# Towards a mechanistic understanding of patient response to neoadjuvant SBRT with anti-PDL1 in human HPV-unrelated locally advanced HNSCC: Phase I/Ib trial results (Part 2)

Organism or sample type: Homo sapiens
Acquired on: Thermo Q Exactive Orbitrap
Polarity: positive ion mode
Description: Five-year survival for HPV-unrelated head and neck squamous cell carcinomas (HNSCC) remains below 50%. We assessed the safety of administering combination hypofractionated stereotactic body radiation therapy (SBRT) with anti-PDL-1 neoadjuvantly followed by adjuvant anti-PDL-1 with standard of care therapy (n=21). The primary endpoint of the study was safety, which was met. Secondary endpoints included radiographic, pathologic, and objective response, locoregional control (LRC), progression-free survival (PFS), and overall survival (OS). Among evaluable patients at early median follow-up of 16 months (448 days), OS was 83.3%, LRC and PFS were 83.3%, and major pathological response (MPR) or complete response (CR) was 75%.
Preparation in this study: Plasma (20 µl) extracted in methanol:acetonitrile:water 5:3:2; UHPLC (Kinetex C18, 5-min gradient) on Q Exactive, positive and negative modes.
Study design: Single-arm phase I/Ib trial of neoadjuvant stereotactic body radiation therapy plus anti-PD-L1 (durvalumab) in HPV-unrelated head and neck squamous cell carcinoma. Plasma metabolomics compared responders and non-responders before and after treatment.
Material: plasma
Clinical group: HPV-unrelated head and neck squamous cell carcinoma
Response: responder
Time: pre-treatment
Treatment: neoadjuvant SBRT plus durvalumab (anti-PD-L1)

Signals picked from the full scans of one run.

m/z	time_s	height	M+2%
208.190	103	6.1e4	-
166.991	103	5.9e4	-
168.998	103	5.7e4	-
150.128	104	3.2e5	-
137.987	104	3.1e5	-
141.994	104	2.7e5	-
125.107	104	2.1e5	-
169.977	104	2.0e5	-
247.128	104	1.9e5	-
107.070	104	1.8e5	-
112.519	104	1.8e5	-
143.118	104	1.2e5	-
111.039	104	1.1e5	-
238.024	104	9.1e4	-
233.138	104	8.7e4	-
137.041	104	7.0e4	-
631.803	104	6.7e4	-
659.834	104	6.2e4	-
115.075	104	5.9e4	-
99.080	104	5.7e4	-
98.060	104	5.4e4	-
95.085	104	5.2e4	-
310.022	104	4.8e4	-
133.930	104	4.6e4	-
79.498	104	4.2e4	-
155.991	104	3.6e4	-
130.065	104	3.4e5	-
128.951	104	3.4e5	-
261.144	104	3.2e5	-
317.086	104	2.8e5	-
171.063	104	2.6e5	-
206.094	104	2.2e5	-
196.060	104	2.1e5	-
149.081	104	2.1e5	-
143.073	104	2.1e5	-
182.069	104	1.6e5	-
88.112	104	1.6e5	-
324.217	104	1.6e5	-
262.037	104	1.5e5	-
89.060	104	1.3e5	-
69.045	104	1.2e5	-
136.112	104	1.1e5	-
131.070	104	1.1e5	-
98.961	104	9.4e4	-
165.983	104	9.4e4	-
166.107	104	8.0e4	-
124.956	104	7.9e4	-
349.007	104	7.8e4	-
125.972	104	6.4e4	-
116.524	104	5.2e4	-
182.022	104	5.2e4	-
169.086	104	5.1e4	-
171.959	104	4.2e4	-
151.112	104	4.1e4	-
128.071	104	4.0e4	-
208.039	104	3.6e4	-
166.004	104	3.1e4	-
201.008	104	3.3e5	-
248.164	104	2.7e5	-
283.174	104	2.0e5	-
242.034	104	1.7e5	-
266.174	104	1.6e5	-
117.959	104	1.4e5	-
153.068	104	1.2e5	-
122.547	104	8.9e4	-
112.967	104	8.6e4	-
178.949	104	8.5e4	-
151.063	104	8.1e4	-
188.978	104	7.3e4	-
219.976	104	5.9e4	-
183.989	104	5.5e4	-
302.196	104	5.3e4	-
94.065	104	5.0e4	-
354.284	104	4.7e4	-
95.044	104	4.4e4	-
224.988	104	3.7e4	-
313.085	105	2.5e5	-
110.060	105	2.4e5	-
174.053	105	2.2e5	-
83.068	105	1.0e5	-
167.107	105	9.8e4	-
397.072	105	5.3e4	-
102.535	105	4.5e4	-
301.140	105	3.9e4	-
173.080	105	2.7e4	-
388.254	105	3.5e5	-
330.136	105	3.1e5	-
140.107	105	2.7e5	-
143.107	105	1.1e5	-
228.007	105	6.8e4	-
190.050	105	6.5e4	-
200.012	105	4.3e4	-
200.018	105	4.3e4	-
721.282	105	1.4e5	-
95.060	105	3.7e4	-
737.395	106	1.7e5	-
130.050	106	3.4e5	-
663.958	106	2.8e5	-
585.270	106	2.7e5	-
664.058	106	2.6e5	-
829.696	106	2.4e5	-
737.841	106	1.9e5	-
85.078	106	1.8e5	-
829.570	106	1.3e5	-
98.096	106	6.9e4	-
453.343	106	3.2e5	-
737.619	106	2.1e5	-
243.134	106	1.9e5	-
566.427	107	1.7e5	-
826.815	107	1.5e5	-
851.867	107	2.0e5	-
171.138	107	2.0e5	-
189.148	107	7.4e4	-
180.065	107	3.2e5	-
966.327	107	2.8e5	-
966.552	107	2.4e5	-
966.497	107	2.3e5	-
966.384	107	2.2e5	-
185.165	107	2.2e5	-
915.734	107	1.8e5	-
780.854	107	1.7e5	-
501.202	107	1.5e5	-
118.065	107	1.5e5	-
851.810	107	1.5e5	-
156.102	107	9.3e4	-
915.626	107	7.8e4	-
966.274	108	2.5e5	-
966.608	108	1.7e5	-
915.681	108	1.6e5	-
174.185	108	1.4e5	-
213.142	108	1.0e5	-
82.537	108	5.7e4	-
257.168	108	1.6e5	-
339.150	108	1.5e5	-
367.991	108	7.6e4	-
183.101	108	7.3e4	-
155.993	108	7.0e4	-
567.114	108	6.5e4	-
337.014	108	5.8e4	-
139.018	109	1.8e5	-
178.991	109	1.8e5	-
300.216	109	1.7e5	-
154.086	109	1.6e5	-
110.522	109	1.6e5	-
132.035	109	1.2e5	-
150.996	109	1.1e5	-
93.037	109	1.0e5	-
278.153	109	1.0e5	-
221.128	109	8.6e4	-
344.014	109	7.0e4	-
200.018	109	6.8e4	-
73.065	109	6.7e4	-
164.067	109	5.8e4	-
140.951	109	5.8e4	-
90.055	109	5.7e4	-
123.055	109	5.6e4	-
185.154	109	5.5e4	-
302.019	109	5.4e4	-
169.086	109	5.3e4	-
141.989	109	4.1e4	-
172.133	109	2.3e5	-
134.060	109	2.3e5	-
227.010	109	2.1e5	-
112.519	109	1.9e5	-
122.096	109	1.7e5	-
200.012	109	1.6e5	-
211.144	109	1.5e5	-
183.020	109	1.2e5	-
160.984	109	1.2e5	-
169.122	109	1.2e5	-
144.957	109	9.7e4	-
177.952	109	9.2e4	-
124.956	109	9.0e4	-
171.034	109	8.2e4	-
155.107	109	8.2e4	-
182.012	109	7.6e4	-
102.055	109	7.0e4	-
237.020	109	6.9e4	-
86.060	109	6.9e4	-
199.180	109	6.5e4	-
151.096	109	6.2e4	-
188.978	109	5.8e4	-
109.101	109	5.6e4	-
224.988	109	5.5e4	-
195.123	109	5.5e4	-
186.987	109	5.4e4	-
190.050	109	5.2e4	-
349.007	109	4.9e4	-
99.014	109	4.6e4	-
180.990	109	4.6e4	-
103.095	109	3.8e4	-
184.133	109	3.7e4	-
186.222	109	1.0e5	-
209.201	109	8.6e4	-
100.513	109	7.5e4	-
72.081	109	5.8e4	-
280.162	109	5.0e4	-
241.179	109	4.5e4	-
85.087	109	4.4e4	-
271.165	110	2.6e5	-
89.507	110	2.4e5	-
312.216	110	2.2e5	-
109.022	110	1.6e5	-
302.232	110	1.4e5	-
98.014	110	1.3e5	-
718.279	110	1.3e5	-
177.102	110	7.7e4	-
125.071	110	6.0e4	-
383.983	110	3.7e4	-
110.522	110	2.1e5	-
85.067	110	5.6e4	-
69.994	110	3.8e4	-
110.519	110	3.0e4	-
143.981	110	1.5e5	-
180.102	110	1.2e5	-
172.975	110	1.1e5	-
271.237	110	8.1e4	-
116.524	110	7.6e4	-
190.979	110	7.3e4	-
269.042	110	7.0e4	-
168.999	110	6.5e4	-
192.022	110	4.7e4	-
226.012	111	3.1e5	-
153.993	111	3.1e5	-
124.087	111	3.1e5	-
217.979	111	2.9e5	-
276.174	111	2.9e5	-
196.017	111	2.8e5	-
207.017	111	2.4e5	-
202.216	111	2.1e5	-
200.070	111	2.1e5	-
91.504	111	2.0e5	-
213.983	111	2.0e5	-
176.953	111	2.0e5	-
218.978	111	1.7e5	-
181.988	111	1.7e5	-
132.035	111	1.6e5	-
251.185	111	1.5e5	-
520.340	111	1.5e5	-
138.995	111	1.4e5	-
206.081	111	1.3e5	-
560.306	111	1.3e5	-
152.995	111	1.3e5	-
228.007	111	1.3e5	-
182.022	111	1.1e5	-
130.522	111	1.1e5	-
113.071	111	1.1e5	-
98.961	111	1.1e5	-
209.013	111	1.0e5	-
224.011	111	9.7e4	-
165.091	111	9.1e4	-
128.107	111	9.0e4	-
219.976	111	9.0e4	-
227.175	111	8.8e4	-
178.949	111	8.5e4	-
166.991	111	8.2e4	-
207.174	111	7.8e4	-
165.983	111	7.8e4	-
85.078	111	7.6e4	-
108.023	111	7.5e4	-
171.959	111	7.2e4	-
119.014	111	6.9e4	-
270.040	111	6.6e4	-
165.031	111	6.4e4	-
142.991	111	6.1e4	-
482.323	111	6.1e4	-
112.967	111	5.9e4	-
212.986	111	5.7e4	-
116.107	111	5.6e4	-
125.529	111	5.4e4	-
324.217	111	5.3e4	-
233.138	111	5.3e4	-
185.007	111	5.2e4	-
196.993	111	5.0e4	-
267.042	111	4.9e4	-
192.976	111	4.7e4	-
125.972	111	4.7e4	-
143.959	111	4.6e4	-
158.154	111	4.6e4	-
184.018	111	4.4e4	-
228.232	111	4.4e4	-
183.989	111	4.2e4	-
162.983	111	4.2e4	-
177.087	111	3.5e4	-
166.999	111	3.0e4	-
91.006	111	3.5e5	-
114.016	111	1.5e5	-
81.070	111	1.3e5	-
219.174	111	1.2e5	-
86.096	111	1.2e5	-
198.149	111	1.0e5	-
362.217	111	8.9e4	-
358.258	111	7.4e4	-
95.085	111	7.0e4	-
155.994	111	6.9e4	-
194.117	111	5.4e4	-
132.048	111	4.8e4	-
326.937	111	3.9e4	-
195.020	111	6.4e4	-
89.008	111	5.8e4	-
95.044	111	4.7e4	-
99.959	111	4.1e4	-
81.045	112	2.3e5	-
334.185	112	1.5e5	-
69.045	112	1.3e5	-
315.133	112	1.3e5	-
166.086	112	9.5e4	-
102.066	112	9.3e4	-
219.138	112	7.9e4	-
229.143	112	7.7e4	-
130.086	112	6.2e4	-
102.535	112	4.1e4	-
199.169	112	1.7e5	-
110.522	112	1.5e5	-
145.122	112	9.6e4	-
127.112	112	9.1e4	-
182.018	112	6.6e4	-
223.169	112	5.6e4	-
232.985	112	5.3e4	-
125.096	112	4.4e4	-
328.248	112	1.7e5	-
208.015	112	1.2e5	-
546.353	112	7.9e4	-
135.117	112	7.8e4	-
777.694	112	7.2e4	-
140.107	112	6.8e4	-
167.107	112	6.6e4	-
253.227	112	6.1e4	-
103.086	112	4.9e4	-
228.195	112	4.5e4	-
210.221	112	3.8e4	-
211.132	112	3.1e4	-
340.248	113	1.0e5	-
133.530	113	9.0e4	-
380.255	113	8.3e4	-
133.033	113	8.3e4	-
134.071	113	7.4e4	-
153.091	113	7.4e4	-
588.235	113	7.1e4	-
327.991	113	6.8e4	-
315.264	113	6.4e4	-
295.648	113	6.3e4	-
194.154	113	6.2e4	-
226.216	113	4.7e4	-
207.159	113	4.6e4	-
172.152	113	4.4e4	-
209.153	113	4.0e4	-
179.143	113	3.9e4	-
354.285	113	3.8e4	-
108.517	113	2.7e4	-
317.659	113	3.1e5	-
296.146	113	2.4e5	-
176.070	113	1.3e5	-
120.025	113	7.7e4	-
706.335	113	7.2e4	-
217.107	113	4.7e4	-
206.190	113	4.6e4	-
589.235	113	4.5e4	-
590.232	113	3.5e4	-
407.748	113	3.4e4	-
478.328	113	1.1e5	-
318.657	113	1.1e5	-
309.227	113	1.1e5	-
330.264	113	8.6e4	-
136.062	113	7.7e4	-
142.123	113	6.8e4	-
508.375	113	6.2e4	-
326.994	113	5.8e4	-
104.107	113	5.1e4	-
71.072	113	3.1e4	-
70.492	113	2.7e4	-
212.164	114	8.9e4	-
368.021	114	7.5e4	-
230.175	114	5.9e4	-
626.353	114	4.9e4	-
342.263	114	2.0e5	-
185.114	114	1.7e5	-
86.096	114	1.0e5	-
164.136	114	7.0e4	-
357.278	114	6.8e4	-
108.067	114	6.1e4	-
240.232	114	5.7e4	-
180.159	114	5.7e4	-
103.131	114	4.0e4	-
386.289	114	3.3e4	-
841.340	114	2.9e4	-
83.042	114	2.7e4	-
301.284	114	3.4e5	-
85.067	114	8.9e4	-
211.169	114	7.5e4	-
306.151	114	7.3e4	-
271.274	114	6.9e4	-
89.068	114	4.9e4	-
85.078	114	4.8e4	-
319.159	114	4.0e4	-
290.268	115	3.2e5	-
285.289	115	7.4e4	-
133.063	115	4.1e4	-
115.077	115	4.0e4	-
83.085	115	3.2e4	-
